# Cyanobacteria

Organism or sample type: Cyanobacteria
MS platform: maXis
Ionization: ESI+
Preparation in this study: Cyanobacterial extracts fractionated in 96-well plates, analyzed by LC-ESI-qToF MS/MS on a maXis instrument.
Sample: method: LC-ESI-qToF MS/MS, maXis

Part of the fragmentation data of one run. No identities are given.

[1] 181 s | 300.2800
140.141 <32>
159.063 <40>
205.128 <29>
209.144 <29>
210.159 <31>
219.098 <40>
222.009 <36>
226.019 <40>
238.924 <42>
238.952 <36>
242.990 <32>
257.253 <44>
263.733 <40>
264.228 <40>
275.187 <28>
282.201 <33>
292.259 <44>
297.699 <29>
298.311 <33>
300.277 <999>

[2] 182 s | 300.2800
140.144 <40>
141.148 <13>
171.123 <34>
178.962 <12>
184.952 <15>
185.117 <12>
188.153 <13>
197.053 <14>
203.103 <14>
205.981 <12>
208.178 <19>
209.153 <24>
220.932 <23>
221.115 <15>
223.944 <12>
225.110 <26>
244.208 <18>
244.239 <13>
257.982 <30>
260.974 <12>
263.728 <38>
264.746 <17>
283.131 <16>
285.222 <14>
291.739 <19>
291.762 <14>
292.236 <15>
300.279 <999>

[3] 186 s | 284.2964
54.070 <77>
83.114 <93>
95.084 <77>
134.983 <72>
155.183 <88>
156.139 <70>
157.018 <72>
178.118 <111>
198.108 <66>
205.058 <52>
205.131 <999>
206.133 <70>
211.031 <79>
223.143 <81>
237.042 <68>
241.039 <72>
245.054 <79>
257.123 <72>
261.051 <70>
267.209 <70>
282.298 <64>
284.296 <211>

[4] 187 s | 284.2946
131.085 <43>
178.119 <81>
183.159 <41>
184.156 <47>
187.096 <40>
205.057 <100>
205.131 <999>
206.135 <138>
207.136 <38>
222.229 <38>
223.147 <55>
242.252 <48>
267.095 <37>
282.280 <43>
284.296 <127>

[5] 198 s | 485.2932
158.085 <175>
165.134 <147>
225.155 <133>
227.149 <154>
238.183 <147>
253.197 <151>
263.176 <151>
337.247 <158>
370.134 <140>
385.082 <175>
393.667 <151>
408.691 <133>
408.876 <144>
412.278 <463>
413.272 <999>
426.678 <147>
430.299 <238>
431.293 <221>
437.996 <140>
442.313 <161>
448.319 <207>
466.318 <435>
467.320 <182>
470.294 <407>
471.290 <238>
476.274 <158>
476.785 <147>
483.354 <161>

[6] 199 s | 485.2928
135.078 <315>
177.109 <323>
231.144 <308>
238.143 <270>
311.101 <270>
319.235 <308>
329.660 <270>
337.260 <285>
346.937 <278>
354.777 <346>
395.249 <255>
406.337 <421>
407.055 <270>
412.286 <180>
413.272 <999>
414.271 <608>
428.888 <315>
430.299 <278>
431.305 <270>
445.001 <300>
448.312 <293>
465.498 <368>
466.316 <751>
467.314 <210>
470.289 <804>
476.804 <270>
483.134 <308>
485.299 <270>

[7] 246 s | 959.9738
263.152 <74>
288.931 <84>
457.894 <88>
574.773 <86>
602.049 <76>
691.340 <94>
736.225 <88>
762.668 <90>
781.797 <102>
783.183 <84>
789.809 <72>
794.744 <78>
796.760 <90>
811.780 <90>
817.711 <86>
828.280 <86>
844.263 <72>
845.212 <88>
860.709 <74>
861.853 <72>
868.246 <72>
884.307 <86>
958.105 <76>
959.969 <999>

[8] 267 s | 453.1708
213.970 <21>
320.046 <17>
340.227 <23>
346.655 <19>
356.887 <15>
380.005 <17>
388.879 <17>
405.859 <19>
411.242 <15>
449.322 <12>
451.181 <19>
451.215 <16>
453.167 <999>

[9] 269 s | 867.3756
243.946 <29>
437.182 <28>
453.169 <999>
453.228 <45>
454.170 <205>
455.164 <159>
456.170 <49>
496.800 <34>
695.312 <33>
741.103 <33>
780.970 <40>
790.709 <30>
794.788 <31>
802.759 <30>

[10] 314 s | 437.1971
107.962 <49>
116.103 <63>
171.079 <50>
175.030 <53>
220.943 <46>
223.105 <58>
227.830 <50>
238.955 <49>
327.156 <49>
327.376 <46>
328.991 <55>
353.268 <56>
362.663 <58>
371.153 <55>
387.307 <51>
394.259 <49>
397.459 <45>
434.317 <44>
437.194 <999>

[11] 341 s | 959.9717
222.104 <69>
324.099 <78>
456.893 <79>
478.777 <67>
594.264 <65>
677.747 <67>
678.758 <76>
691.171 <70>
719.267 <72>
723.720 <65>
735.856 <74>
808.260 <65>
819.662 <72>
821.190 <72>
841.672 <81>
843.220 <78>
844.232 <83>
850.686 <67>
851.912 <78>
863.377 <69>
869.176 <88>
871.854 <85>
894.335 <81>
904.374 <69>
905.207 <74>
905.722 <83>
915.807 <72>
959.963 <999>

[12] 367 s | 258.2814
72.935 <57>
88.913 <73>
103.082 <53>
107.965 <60>
128.038 <54>
155.146 <75>
165.159 <66>
178.986 <54>
188.988 <76>
217.020 <69>
220.080 <62>
229.012 <62>
236.093 <69>
242.273 <66>
256.262 <110>
256.299 <164>
258.280 <999>

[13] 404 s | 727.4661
158.968 <36>
226.951 <97>
271.144 <38>
336.121 <35>
361.239 <41>
395.208 <41>
397.066 <35>
402.306 <40>
419.182 <60>
420.200 <72>
430.914 <35>
437.158 <35>
474.866 <33>
484.846 <33>
506.746 <35>
552.279 <35>
610.782 <35>
617.317 <35>
617.366 <35>
621.294 <33>
633.767 <34>
641.383 <37>
661.975 <35>
663.640 <33>
678.214 <35>
697.365 <34>
723.967 <38>
727.459 <999>

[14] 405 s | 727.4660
226.948 <83>
243.934 <30>
301.150 <27>
336.134 <27>
419.186 <36>
420.194 <28>
448.230 <29>
451.003 <27>
451.138 <27>
472.181 <32>
492.811 <33>
503.053 <27>
529.786 <28>
541.768 <28>
566.869 <36>
571.185 <35>
572.256 <27>
575.827 <28>
595.163 <29>
596.222 <28>
612.830 <42>
636.734 <27>
670.936 <34>
672.236 <31>
677.722 <29>
725.371 <30>
725.698 <29>
727.459 <999>

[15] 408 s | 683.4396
163.157 <39>
375.190 <26>
414.870 <32>
435.271 <45>
439.834 <26>
457.821 <35>
498.105 <30>
594.881 <26>
597.341 <28>
598.343 <26>
611.284 <25>
681.566 <27>
683.433 <999>

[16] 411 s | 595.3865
155.069 <14>
158.970 <14>
174.935 <13>
184.100 <13>
199.084 <13>
210.121 <17>
225.068 <13>
226.951 <29>
230.932 <13>
315.190 <14>
325.822 <14>
330.933 <14>
360.834 <15>
362.928 <20>
374.893 <16>
469.242 <19>
472.913 <17>
506.308 <14>
508.316 <14>
510.282 <14>
523.177 <15>
534.644 <22>
539.981 <17>
552.644 <13>
576.219 <15>
577.424 <14>
592.738 <15>
595.382 <999>

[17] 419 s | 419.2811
135.004 <17>
145.945 <18>
155.062 <23>
158.965 <22>
171.065 <38>
177.177 <19>
216.923 <22>
226.956 <21>
231.034 <18>
280.878 <19>
293.138 <40>
305.930 <19>
306.676 <17>
307.164 <20>
332.027 <25>
333.185 <17>
334.170 <16>
336.258 <16>
336.941 <17>
350.889 <17>
358.155 <24>
370.878 <17>
374.847 <21>
388.891 <17>
402.941 <20>
414.262 <17>
417.292 <17>
419.278 <999>

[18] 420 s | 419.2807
111.083 <16>
142.064 <15>
171.061 <37>
192.125 <17>
253.729 <17>
258.110 <22>
265.163 <17>
275.193 <16>
291.858 <16>
293.138 <38>
308.798 <16>
317.214 <20>
320.227 <16>
326.663 <23>
332.952 <17>
335.977 <15>
341.292 <18>
355.238 <19>
387.248 <20>
393.864 <16>
402.282 <15>
416.316 <18>
416.696 <19>
417.208 <21>
419.277 <999>

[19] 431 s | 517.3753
135.049 <55>
158.117 <55>
210.883 <51>
216.932 <53>
226.950 <46>
233.126 <45>
234.956 <46>
243.953 <53>
260.006 <46>
264.205 <60>
288.917 <49>
301.183 <47>
319.337 <45>
351.228 <50>
359.240 <45>
383.918 <46>
385.180 <62>
401.213 <60>
433.230 <58>
447.257 <46>
447.893 <50>
448.264 <58>
452.187 <50>
475.284 <59>
477.907 <53>
517.371 <999>

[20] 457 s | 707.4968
226.955 <130>
308.868 <64>
321.215 <67>
350.024 <66>
356.237 <64>
362.928 <59>
366.109 <74>
370.842 <77>
377.275 <66>
389.268 <83>
421.345 <66>
498.336 <64>
498.903 <47>
510.252 <72>
532.776 <72>
552.826 <67>
557.972 <69>
609.081 <66>
612.796 <59>
615.736 <59>
629.777 <81>
659.801 <51>
688.338 <67>
705.456 <74>
707.489 <999>

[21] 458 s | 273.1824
93.115 <84>
110.105 <92>
121.102 <100>
123.112 <72>
137.133 <94>
139.992 <92>
145.120 <76>
186.091 <80>
193.199 <128>
194.198 <100>
199.967 <76>
211.034 <92>
229.215 <84>
229.259 <98>
230.219 <80>
243.139 <82>
270.323 <62>
271.200 <94>
271.292 <88>
271.320 <88>
273.180 <999>

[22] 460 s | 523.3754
114.967 <56>
207.099 <57>
250.181 <57>
273.181 <999>
274.180 <326>
276.119 <49>
292.195 <74>
307.279 <60>
313.179 <72>
371.303 <71>
408.828 <56>
438.279 <54>
442.485 <50>
444.278 <50>
484.343 <60>
499.394 <65>
517.410 <67>
518.403 <52>
523.368 <634>

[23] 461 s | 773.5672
272.798 <74>
273.181 <999>
274.186 <209>
275.182 <54>
276.182 <54>
523.375 <51>
549.327 <65>
769.568 <54>
773.562 <729>

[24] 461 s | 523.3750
193.211 <27>
197.129 <23>
201.077 <30>
229.213 <23>
263.154 <23>
268.166 <24>
272.203 <29>
273.180 <827>
274.184 <246>
275.121 <26>
275.191 <26>
291.187 <44>
292.191 <23>
314.203 <26>
340.184 <29>
368.443 <29>
371.302 <31>
371.425 <25>
425.228 <29>
459.210 <27>
484.347 <27>
498.500 <32>
499.385 <24>
501.696 <35>
504.330 <24>
517.398 <44>
521.358 <24>
523.370 <999>

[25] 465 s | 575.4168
157.018 <65>
220.928 <54>
238.963 <57>
266.792 <62>
280.935 <54>
285.184 <57>
303.176 <62>
334.093 <70>
371.164 <74>
495.360 <56>
538.635 <59>
551.348 <57>
575.412 <999>

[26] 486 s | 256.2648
85.888 <23>
93.069 <17>
102.093 <17>
111.122 <13>
117.066 <14>
125.138 <16>
126.843 <18>
128.954 <14>
133.098 <14>
143.079 <13>
145.146 <13>
160.804 <13>
177.159 <13>
178.981 <16>
183.914 <16>
185.979 <15>
187.145 <16>
195.918 <14>
205.011 <13>
210.118 <13>
223.025 <14>
225.917 <15>
228.148 <14>
237.183 <15>
237.219 <14>
243.809 <17>
254.113 <15>
256.264 <999>

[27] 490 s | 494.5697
128.954 <49>
158.967 <29>
188.925 <34>
202.097 <38>
226.955 <71>
270.310 <38>
288.924 <61>
289.009 <37>
354.676 <35>
356.926 <48>
361.016 <42>
362.923 <40>
385.163 <34>
400.149 <39>
424.889 <32>
429.877 <46>
430.917 <23>
443.125 <35>
464.176 <36>
472.315 <48>
477.755 <37>
480.129 <35>
490.318 <37>
492.312 <38>
494.566 <999>

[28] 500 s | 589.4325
249.178 <67>
272.943 <57>
277.155 <61>
285.120 <62>
319.210 <79>
344.893 <57>
369.885 <76>
420.924 <62>
452.949 <59>
496.055 <82>
498.607 <62>
526.068 <74>
555.857 <46>
556.356 <62>
573.165 <57>
585.857 <80>
589.426 <999>

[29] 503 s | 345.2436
116.059 <76>
120.081 <65>
127.112 <72>
139.037 <74>
151.098 <74>
152.945 <69>
198.964 <69>
245.123 <85>
263.127 <52>
273.147 <78>
304.269 <69>
309.891 <71>
314.183 <80>
317.747 <87>
328.210 <56>
331.281 <67>
343.224 <130>
345.241 <999>

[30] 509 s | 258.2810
124.896 <57>
125.090 <55>
135.046 <59>
158.832 <48>
163.105 <64>
166.850 <65>
190.980 <47>
196.136 <46>
213.891 <77>
223.129 <46>
230.983 <52>
236.950 <56>
240.278 <66>
256.263 <258>
256.302 <101>
258.279 <999>

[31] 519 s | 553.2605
111.079 <40>
133.094 <40>
140.069 <40>
158.965 <51>
163.081 <38>
188.102 <49>
214.783 <40>
226.950 <69>
265.079 <49>
297.859 <34>
326.268 <50>
339.251 <47>
350.908 <39>
399.211 <42>
418.892 <45>
438.900 <40>
439.184 <44>
453.967 <38>
475.943 <42>
510.491 <38>
517.331 <38>
520.818 <51>
551.351 <33>
551.499 <42>
551.649 <45>
553.255 <999>

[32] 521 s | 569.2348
158.961 <29>
174.078 <27>
226.953 <69>
227.962 <28>
288.921 <23>
294.934 <21>
301.010 <25>
301.134 <26>
311.125 <26>
342.215 <31>
362.923 <30>
364.939 <21>
430.915 <34>
431.943 <37>
432.108 <28>
502.878 <26>
518.857 <23>
533.333 <24>
533.838 <27>
567.424 <26>
569.230 <999>

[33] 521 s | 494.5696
226.955 <42>
268.049 <66>
270.320 <53>
288.936 <46>
325.172 <45>
334.341 <61>
358.909 <45>
362.931 <50>
424.909 <42>
491.394 <43>
492.122 <61>
494.566 <999>

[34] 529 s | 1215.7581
199.104 <59>
301.206 <64>
553.290 <73>
579.422 <48>
647.413 <78>
783.795 <51>
904.094 <62>
1061.842 <51>
1163.044 <51>
1213.843 <57>
1214.117 <45>
1215.746 <999>

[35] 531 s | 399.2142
95.098 <56>
153.001 <45>
161.098 <46>
210.118 <37>
228.112 <44>
242.298 <40>
263.920 <45>
286.311 <43>
314.180 <48>
315.197 <45>
321.300 <61>
331.831 <47>
335.215 <41>
352.681 <50>
356.988 <42>
358.204 <42>
373.230 <48>
397.288 <47>
397.343 <40>
399.210 <999>

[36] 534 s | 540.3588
85.987 <55>
144.076 <65>
169.086 <70>
177.117 <80>
221.139 <78>
226.952 <75>
227.950 <56>
254.143 <69>
270.282 <65>
270.702 <75>
299.304 <59>
362.928 <63>
365.097 <56>
389.268 <72>
415.251 <70>
419.464 <57>
448.859 <57>
454.794 <60>
496.765 <76>
507.482 <59>
507.818 <65>
521.031 <80>
529.374 <88>
529.854 <62>
537.873 <68>
538.378 <56>
538.821 <72>
540.353 <999>

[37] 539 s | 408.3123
96.002 <62>
150.082 <158>
164.102 <102>
178.125 <69>
179.125 <62>
197.062 <77>
206.153 <95>
207.154 <66>
220.165 <134>
221.174 <452>
222.182 <112>
223.182 <123>
225.887 <74>
235.176 <78>
236.165 <243>
238.171 <74>
248.166 <119>
249.171 <91>
250.178 <999>
251.181 <217>
266.174 <320>
269.949 <64>
345.959 <62>
362.305 <88>
363.305 <85>
392.396 <62>
406.218 <106>
406.296 <80>

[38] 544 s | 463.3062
142.943 <530>
209.092 <377>
214.249 <510>
242.283 <357>
243.958 <510>
259.907 <367>
443.154 <398>
461.290 <418>
463.303 <999>

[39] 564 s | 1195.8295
158.965 <612>
219.170 <983>
226.957 <644>
304.363 <612>
362.921 <660>
536.611 <564>
563.213 <612>
564.216 <580>
599.814 <596>
728.146 <628>
729.292 <612>
730.285 <999>
731.419 <596>
787.480 <548>
805.542 <580>
990.277 <741>
1116.130 <725>

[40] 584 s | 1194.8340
107.971 <610>
158.965 <519>
226.953 <999>
313.278 <558>
430.917 <830>
530.542 <467>
550.742 <454>
563.229 <661>
619.271 <493>
619.300 <869>
675.364 <986>
676.354 <363>
715.792 <519>
729.283 <856>
730.339 <558>
731.432 <818>
899.613 <869>
932.806 <493>
1137.241 <558>
1188.309 <467>

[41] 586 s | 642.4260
122.061 <90>
135.055 <80>
144.076 <96>
156.139 <77>
158.965 <157>
222.137 <71>
264.308 <77>
306.272 <75>
329.240 <78>
335.310 <82>
352.804 <82>
393.840 <73>
430.905 <73>
434.362 <73>
437.179 <96>
471.100 <84>
472.104 <71>
473.119 <100>
538.341 <96>
575.125 <78>
608.571 <71>
611.486 <92>
618.866 <78>
619.871 <124>
639.368 <86>
639.938 <73>
640.443 <131>
642.420 <999>

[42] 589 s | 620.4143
135.057 <65>
226.951 <70>
259.169 <59>
263.122 <51>
340.349 <116>
341.365 <68>
352.897 <66>
362.925 <63>
413.250 <66>
560.768 <59>
576.816 <70>
590.360 <59>
609.927 <68>
617.407 <48>
617.849 <144>
617.935 <63>
618.351 <102>
618.559 <59>
618.868 <83>
620.408 <999>

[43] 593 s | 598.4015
158.962 <70>
186.889 <72>
226.952 <70>
227.953 <74>
232.137 <72>
313.288 <72>
397.748 <70>
423.119 <76>
461.264 <82>
464.891 <74>
494.566 <70>
494.602 <84>
540.767 <74>
550.753 <88>
562.372 <80>
566.888 <70>
576.840 <107>
587.901 <92>
595.924 <105>
596.425 <74>
598.395 <999>

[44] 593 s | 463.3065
158.967 <329>
222.905 <277>
242.283 <438>
286.941 <232>
288.964 <277>
301.767 <245>
329.179 <264>
355.166 <264>
408.730 <232>
461.311 <277>
463.303 <999>

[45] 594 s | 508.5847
158.964 <41>
226.951 <41>
252.889 <38>
255.275 <34>
256.300 <67>
268.296 <43>
284.296 <48>
304.890 <33>
306.896 <66>
333.115 <37>
339.774 <35>
359.108 <49>
380.078 <42>
414.783 <57>
422.816 <40>
430.917 <54>
444.743 <43>
449.786 <35>
466.532 <43>
471.096 <47>
474.792 <43>
476.311 <40>
492.559 <42>
494.849 <46>
505.548 <35>
506.423 <50>
506.482 <35>
508.578 <999>

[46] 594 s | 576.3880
125.134 <96>
306.890 <65>
333.195 <116>
346.792 <90>
379.322 <79>
426.208 <100>
442.875 <118>
512.867 <83>
513.385 <77>
537.084 <71>
540.360 <75>
563.542 <108>
573.405 <53>
573.915 <83>
574.401 <90>
574.462 <71>
576.383 <999>

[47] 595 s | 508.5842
128.140 <39>
216.917 <43>
224.114 <39>
226.952 <38>
256.263 <55>
264.927 <36>
285.292 <46>
300.072 <37>
306.897 <106>
308.812 <36>
318.785 <44>
321.240 <37>
386.919 <37>
405.859 <56>
438.746 <37>
453.801 <44>
460.807 <39>
461.089 <44>
464.274 <46>
465.961 <41>
466.976 <44>
503.544 <37>
505.348 <40>
506.285 <58>
506.363 <61>
506.527 <75>
506.555 <84>
508.580 <999>

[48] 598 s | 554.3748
111.118 <23>
133.989 <20>
226.946 <20>
238.905 <21>
274.154 <20>
329.244 <20>
336.218 <18>
338.247 <21>
352.897 <28>
400.807 <22>
402.805 <22>
422.887 <23>
468.788 <21>
474.026 <20>
476.534 <19>
488.878 <27>
502.870 <19>
515.580 <19>
518.336 <20>
534.570 <24>
543.383 <49>
543.884 <69>
544.372 <21>
547.975 <21>
551.636 <30>
551.894 <32>
552.390 <35>
554.372 <999>

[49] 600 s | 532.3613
133.087 <35>
158.962 <42>
166.059 <50>
177.113 <34>
226.954 <117>
243.154 <36>
254.144 <39>
271.797 <38>
284.301 <43>
295.963 <41>
311.926 <32>
341.340 <54>
347.278 <32>
362.926 <59>
395.717 <35>
414.777 <32>
444.967 <35>
489.807 <33>
521.361 <65>
521.865 <92>
529.372 <96>
529.552 <34>
529.810 <32>
529.885 <35>
530.389 <59>
530.525 <239>
530.854 <41>
532.359 <999>

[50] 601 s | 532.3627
133.086 <23>
141.164 <25>
166.092 <26>
167.073 <21>
188.101 <24>
224.170 <22>
226.952 <38>
227.955 <21>
232.131 <22>
254.141 <31>
264.924 <22>
329.244 <22>
358.272 <21>
387.249 <21>
395.227 <22>
395.742 <22>
413.355 <21>
453.784 <21>
465.219 <49>
521.362 <36>
521.868 <27>
522.398 <22>
529.367 <29>
529.506 <23>
529.872 <102>
530.380 <55>
530.529 <100>
532.358 <999>

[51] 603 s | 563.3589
141.060 <57>
150.059 <54>
158.964 <160>
174.062 <57>
179.068 <116>
179.093 <75>
197.081 <102>
219.062 <58>
226.949 <328>
227.019 <61>
273.147 <77>
294.944 <99>
326.958 <64>
362.923 <242>
430.917 <180>
434.333 <70>
437.188 <54>
466.529 <59>
469.741 <67>
532.352 <219>
532.863 <173>
533.361 <72>
546.453 <57>
548.570 <54>
556.318 <65>
560.389 <244>
561.388 <83>
563.354 <999>
